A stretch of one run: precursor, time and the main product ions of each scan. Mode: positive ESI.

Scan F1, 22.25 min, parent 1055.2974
m/z	rel_int
280.1039	69
299.0620	100
326.4059	87
341.2732	66
348.8013	77
375.7969	84
675.1616	77
781.9114	77
799.0416	72
1041.4513	95

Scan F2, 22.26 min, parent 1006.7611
m/z	rel_int
734.7690	100
786.7640	42
802.7450	59
854.7971	26
870.7451	86
871.6660	22
904.6030	33
938.6580	82
977.4620	24
983.5301	27

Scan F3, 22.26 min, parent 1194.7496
m/z	rel_int
718.6940	38
786.8420	59
838.8170	29
854.8040	71
922.8080	100
990.5480	56
990.9190	49
1058.7740	65
1148.6030	25
1171.9921	27

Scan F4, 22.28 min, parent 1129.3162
m/z	rel_int
221.9871	73
344.3687	79
358.9432	92
404.6848	85
417.8346	85
681.6519	92
764.3295	87
850.5938	100
1017.9724	85
1066.9285	86

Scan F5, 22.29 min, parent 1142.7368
m/z	rel_int
734.8030	41
786.9040	54
870.8710	83
938.8550	40
1006.8170	100
1051.5830	40
1058.7130	44
1066.1931	55
1096.6720	76
1109.7710	57

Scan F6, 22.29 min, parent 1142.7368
m/z	rel_int
136.9373	52
207.7595	69
208.7986	72
413.4030	78
449.7576	74
470.6552	77
547.2832	78
551.5854	85
720.0186	79
1007.5969	100

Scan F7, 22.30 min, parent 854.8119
m/z	rel_int
378.9120	9
446.7810	28
514.9370	23
566.8800	10
582.7391	52
650.8680	44
718.8441	100
770.8330	7
786.7950	33
787.2910	7

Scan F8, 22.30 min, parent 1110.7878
m/z	rel_int
566.8251	22
634.7660	17
702.8020	48
703.3110	15
770.8591	56
838.7970	100
872.7700	20
906.8511	96
974.7810	53
975.2130	17

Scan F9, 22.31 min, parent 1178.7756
m/z	rel_int
770.8080	27
771.1750	20
838.8460	68
906.7841	94
974.8660	100
1031.0830	18
1042.7040	83
1043.7091	21
1132.6610	39
1155.7681	68

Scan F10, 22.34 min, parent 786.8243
m/z	rel_int
378.9331	15
446.9410	53
498.7340	13
514.7700	67
566.6230	9
582.8450	70
634.8411	10
650.8880	100
702.8900	10
718.8201	91

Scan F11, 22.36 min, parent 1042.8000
m/z	rel_int
566.8520	15
634.7990	19
702.8331	71
770.7861	90
838.8500	57
904.7640	13
906.7891	100
974.4700	21
974.8250	14
996.6460	41

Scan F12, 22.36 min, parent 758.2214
m/z	rel_int
147.1071	100
147.1140	34
299.0613	49
310.3040	32
359.0272	43
415.0371	30
542.0167	30
559.4457	35
663.6490	30
694.0277	30

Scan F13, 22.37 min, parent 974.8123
m/z	rel_int
566.8940	26
634.9020	33
702.8890	64
770.9100	49
838.7971	100
872.6981	13
906.7910	38
928.7650	29
951.5851	18
952.1870	16

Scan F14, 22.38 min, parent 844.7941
m/z	rel_int
505.0080	5
572.8010	27
640.8400	38
708.6360	37
708.9530	22
709.4800	5
776.7360	100
798.8720	56
821.5991	7
827.6830	5

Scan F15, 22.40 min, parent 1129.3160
m/z	rel_int
355.0920	60
356.9630	44
505.0650	59
993.6271	44
994.7340	60
1027.6080	46
1039.6250	50
1084.5210	100
1107.1901	48
1107.5770	43

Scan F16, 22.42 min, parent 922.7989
m/z	rel_int
583.0250	22
650.8220	100
651.2160	20
718.7650	46
786.8540	89
854.8010	50
872.6550	31
876.7360	46
877.1360	21
888.5831	22

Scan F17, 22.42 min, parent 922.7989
m/z	rel_int
149.9953	52
226.9511	100
242.9257	96
329.1676	69
397.6736	62
669.3425	77

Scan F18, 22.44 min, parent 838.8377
m/z	rel_int
363.0890	6
430.8510	34
498.8860	25
566.8801	70
634.8801	80
702.8610	100
703.6370	7
770.7870	60
792.5941	10
815.4470	5

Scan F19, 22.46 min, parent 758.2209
m/z	rel_int
248.9910	15
265.0500	14
281.0110	100
340.9730	21
414.9650	24
429.0160	31
503.1550	45
690.7240	21
711.7271	23
712.7440	31

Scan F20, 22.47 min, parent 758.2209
m/z	rel_int
132.8213	37
135.1403	38
155.9324	38
163.1850	37
226.9541	58
239.0945	64
259.0768	47
271.1144	54
299.0614	100
584.8776	57

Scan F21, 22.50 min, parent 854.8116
m/z	rel_int
243.0201	19
379.0240	22
446.7751	60
514.8650	30
582.9300	80
650.9230	57
718.8470	100
786.8270	67
808.9481	26
831.9501	29

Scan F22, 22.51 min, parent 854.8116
m/z	rel_int
156.9210	46
203.1699	48
229.2708	49
242.9249	100
283.7196	52
292.0120	49
615.2668	61
716.8956	54
717.2303	67
815.2590	61

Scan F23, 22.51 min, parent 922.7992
m/z	rel_int
446.8630	40
514.8170	36
650.8510	57
718.7551	97
719.0760	56
786.9470	100
854.8270	56
855.2070	33
876.6920	71
899.7300	41

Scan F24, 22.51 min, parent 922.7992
m/z	rel_int
112.9337	52
124.9572	53
136.8565	55
149.9875	53
201.2557	68
245.8598	83
440.9848	99
534.2468	82
650.0418	85
676.0435	100

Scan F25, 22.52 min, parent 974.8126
m/z	rel_int
566.8790	25
634.7590	54
702.9241	100
770.9160	67
838.8920	95
906.7770	62
928.5260	66
940.4020	25
952.0521	23
957.1180	20

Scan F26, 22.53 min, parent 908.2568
m/z	rel_int
341.0060	38
429.2171	41
431.1651	45
703.9110	60
771.7750	42
839.6750	47
840.0820	35
862.4930	100
862.9140	35
885.1680	93

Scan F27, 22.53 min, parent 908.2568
m/z	rel_int
97.9274	48
107.0344	57
107.8863	61
174.8626	77
384.8495	97
798.2894	100
902.4720	98

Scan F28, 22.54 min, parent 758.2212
m/z	rel_int
281.0121	100
299.0930	24
341.0551	42
355.4011	23
415.1110	26
429.0050	60
503.1860	63
690.7590	44
711.9030	24
712.6270	36

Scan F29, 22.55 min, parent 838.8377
m/z	rel_int
362.8481	10
430.9001	31
498.7740	19
566.8300	56
567.7130	8
634.7610	28
635.0980	14
702.8110	100
770.8151	68
792.6871	18

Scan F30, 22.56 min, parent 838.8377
m/z	rel_int
132.0673	18
140.8510	17
166.1633	21
226.9510	100
282.9057	20
285.9162	21
362.9251	57
449.4064	24
468.2367	25
643.9527	26

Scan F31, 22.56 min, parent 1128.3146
m/z	rel_int
354.9850	86
429.0601	29
502.7321	27
917.4810	29
970.6871	24
992.7111	43
1052.6851	41
1060.0980	57
1061.4871	57
1106.4270	100

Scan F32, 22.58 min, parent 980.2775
m/z	rel_int
324.9430	64
340.9791	36
430.1370	40
708.8480	48
776.8130	47
844.4340	50
913.6561	39
934.7471	100
935.3331	38
958.1931	53

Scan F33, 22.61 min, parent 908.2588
m/z	rel_int
104.0844	58
130.0989	82
144.8297	67
158.1198	75
197.2081	77
225.1562	73
523.5927	93
555.7316	80
563.2738	100

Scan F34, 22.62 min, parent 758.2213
m/z	rel_int
281.0110	100
341.0221	25
354.9890	13
429.0310	29
503.1130	76
621.8540	15
622.7390	11
689.6490	15
711.8730	18
712.7700	13

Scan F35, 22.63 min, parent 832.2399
m/z	rel_int
267.0380	17
281.1761	16
355.0920	100
560.9960	13
628.9440	12
696.8080	20
764.8100	12
786.3010	26
786.7390	16
808.5400	11

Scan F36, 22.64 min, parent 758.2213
m/z	rel_int
183.8587	25
195.8532	23
229.2361	27
261.1709	25
299.0613	100
503.1079	29
535.2741	33
561.3717	28
564.9070	31
736.3489	32

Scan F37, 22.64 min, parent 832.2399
m/z	rel_int
239.0934	39
330.8652	41
355.0693	100
394.0525	39
415.0330	56
429.5267	45
601.7579	41
613.6866	41
688.1753	44
792.8337	45

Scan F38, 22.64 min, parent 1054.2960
m/z	rel_int
326.8400	20
354.9710	58
355.3810	36
356.1280	22
429.1440	23
918.6550	37
958.6440	33
1008.6370	27
1009.3070	100
1032.6890	49

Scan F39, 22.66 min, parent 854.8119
m/z	rel_int
566.8520	17
582.8260	41
650.9680	27
702.8900	23
718.8640	87
753.1430	19
786.3491	14
786.7570	100
808.7880	40
832.9540	14

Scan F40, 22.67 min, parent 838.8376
m/z	rel_int
430.8840	16
498.9010	16
566.8400	77
634.8571	40
702.8561	100
770.8330	51
792.3140	11
792.6370	14
792.9570	18
815.5990	20

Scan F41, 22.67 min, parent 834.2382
m/z	rel_int
340.8650	61
355.1021	100
356.1601	80
357.0121	47
766.6080	29
787.8110	33
788.8550	67
793.9440	28
810.6520	33
811.5660	40

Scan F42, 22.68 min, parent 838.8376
m/z	rel_int
226.9510	100
329.3914	27
350.7462	24
362.9263	45
410.7839	27
481.0462	24
603.9551	31
637.0355	29
770.0614	28
783.4598	27

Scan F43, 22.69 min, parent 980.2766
m/z	rel_int
341.0180	76
429.0070	83
504.1230	62
640.8050	60
708.7860	87
844.7360	100
912.8881	75
934.7320	72
935.4990	63
958.0721	96

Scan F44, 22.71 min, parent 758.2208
m/z	rel_int
281.0330	100
341.0450	22
354.8720	19
415.1030	14
429.1140	35
503.1150	49
690.7330	13
711.7580	12
712.6970	15
734.8251	12

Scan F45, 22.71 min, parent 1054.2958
m/z	rel_int
355.0950	100
356.1460	21
428.9740	24
851.7661	25
950.6921	23
1009.7070	48
1020.7660	27
1031.5670	31
1032.2280	66
1032.9181	34

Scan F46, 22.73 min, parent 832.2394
m/z	rel_int
266.9070	13
281.0030	27
355.0620	100
415.0410	16
475.1381	9
764.6921	28
785.6920	19
786.6200	16
808.9821	30
815.5361	32

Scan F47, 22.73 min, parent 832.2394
m/z	rel_int
100.0281	18
217.2579	37
296.7759	38
299.0620	54
322.7628	33
355.0694	100
359.0942	36
534.3561	43
567.7831	40
777.7255	38

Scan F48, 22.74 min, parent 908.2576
m/z	rel_int
429.1910	77
431.0121	100
703.6050	36
839.8590	46
840.8051	37
862.7111	100
884.6801	47
885.1690	54
885.7170	75
891.5460	50

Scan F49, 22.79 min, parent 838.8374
m/z	rel_int
362.9410	8
430.8940	8
498.9580	4
566.8980	48
634.8221	21
702.8630	100
703.5400	5
770.8290	27
792.6550	18
806.6821	7

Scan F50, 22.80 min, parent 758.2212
m/z	rel_int
281.0460	100
299.2190	17
340.9340	26
355.1050	15
414.9940	22
429.1021	52
499.0140	17
503.1031	54
621.7880	15
712.7370	23

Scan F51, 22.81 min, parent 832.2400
m/z	rel_int
267.0010	16
281.0940	18
355.0810	100
428.9900	13
503.1570	11
695.5540	11
764.5490	10
786.6031	14
799.0421	14
815.5890	24

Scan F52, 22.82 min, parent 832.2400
m/z	rel_int
155.0391	42
159.9489	47
193.0274	45
209.0593	42
272.2718	49
299.0609	63
355.0695	100
511.2463	56
572.5781	53
684.2607	65

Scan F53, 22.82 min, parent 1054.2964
m/z	rel_int
355.1480	100
429.0450	43
873.4660	33
986.9040	32
1008.0570	38
1008.3810	36
1008.7921	79
1009.2350	35
1030.9500	51
1031.5731	30

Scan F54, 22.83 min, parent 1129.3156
m/z	rel_int
341.0520	19
355.1620	38
429.1740	28
504.1841	19
1039.1221	25
1061.7460	24
1084.0811	32
1084.5011	100
1106.9551	30
1107.3911	46

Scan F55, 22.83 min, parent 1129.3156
m/z	rel_int
152.8535	69
204.9490	62
239.0943	76
299.0602	87
318.3167	65
355.0699	93
433.2425	71
693.4579	100
820.6183	75
969.4371	84

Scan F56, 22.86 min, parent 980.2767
m/z	rel_int
324.9160	22
341.0950	34
354.9640	25
429.1460	41
776.7321	26
911.8510	26
912.7841	36
934.6201	100
957.0690	31
963.4540	26

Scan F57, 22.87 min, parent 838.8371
m/z	rel_int
430.9000	19
498.8160	56
566.9130	52
634.8570	43
702.5041	11
702.9080	100
770.8751	56
772.3740	8
792.6810	40
815.6270	17

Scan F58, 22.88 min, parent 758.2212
m/z	rel_int
249.0210	15
281.0400	100
341.0940	32
354.9240	22
415.2310	12
429.1760	33
503.1291	83
622.8350	12
690.8011	20
711.8660	22

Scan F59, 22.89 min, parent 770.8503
m/z	rel_int
430.9150	40
498.6730	43
499.0171	66
566.9691	65
634.3990	14
634.8340	100
635.2900	16
702.9280	89
724.6140	21
724.9810	33

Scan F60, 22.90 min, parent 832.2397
m/z	rel_int
251.0300	12
266.9311	16
281.0630	21
355.0970	100
429.1931	21
696.7701	24
763.7640	21
764.6680	14
786.4410	29
815.6310	11

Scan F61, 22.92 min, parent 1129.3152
m/z	rel_int
125.0391	62
128.0684	62
141.1357	69
156.8953	76
242.9900	91
303.9811	100
305.9829	94
522.7625	96
848.1308	95
947.9124	96

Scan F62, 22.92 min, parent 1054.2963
m/z	rel_int
326.8800	34
355.1700	100
414.9380	33
429.0770	33
503.0970	46
850.8640	78
918.5350	32
1008.6370	52
1031.4250	73
1031.7860	42

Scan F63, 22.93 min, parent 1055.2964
m/z	rel_int
354.9310	28
356.0440	22
430.0280	19
843.1541	22
987.6630	37
1009.6351	40
1010.4720	100
1024.1300	21
1032.8020	50
1033.7440	28

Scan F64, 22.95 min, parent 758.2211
m/z	rel_int
281.0270	100
341.1420	19
415.0381	39
429.0021	36
429.3690	18
502.9011	21
503.3070	27
711.6990	21
712.6360	38
741.2681	20

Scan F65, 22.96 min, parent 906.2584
m/z	rel_int
341.0120	49
355.0400	52
429.1430	100
498.7710	27
634.8690	25
702.9810	43
770.7670	50
838.7930	26
860.1230	16
882.7640	14

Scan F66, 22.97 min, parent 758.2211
m/z	rel_int
95.0702	23
116.9961	28
121.0028	35
186.1335	39
299.0615	100
354.2072	53
429.0879	57

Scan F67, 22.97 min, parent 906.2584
m/z	rel_int
131.1106	70
142.9197	65
239.0924	79
246.0289	72
283.9665	80
429.0874	100
481.2221	85
497.3129	79
658.8749	95
814.9684	90

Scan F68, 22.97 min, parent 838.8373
m/z	rel_int
362.7561	14
430.8830	19
498.9350	13
566.9321	75
634.8190	63
635.2170	17
702.8240	100
770.8970	65
792.6780	25
815.6940	16

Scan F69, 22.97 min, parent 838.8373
m/z	rel_int
119.1545	27
131.1121	29
143.8941	32
162.7962	32
226.9516	100
263.7979	35
277.9961	39
281.3488	36
332.7711	34
335.0728	34

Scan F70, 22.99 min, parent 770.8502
m/z	rel_int
362.9060	30
430.8570	42
498.8580	69
566.8330	69
634.8721	100
702.8221	81
703.1840	15
703.8940	19
724.8110	47
725.4481	11

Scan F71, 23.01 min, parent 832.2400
m/z	rel_int
267.0090	15
281.0830	36
355.0700	100
429.2580	19
696.5880	9
764.7810	20
785.7891	14
786.7780	33
809.2581	19
815.3840	11

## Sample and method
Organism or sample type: Komagataella phaffii
MS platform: Orbitrap ID-X
Sample: material: yeast cells; method: reverse phase, positive mode, MSn (MS3) on Orbitrap ID-X
Project: Komagataella phaffii lipids RP IDX
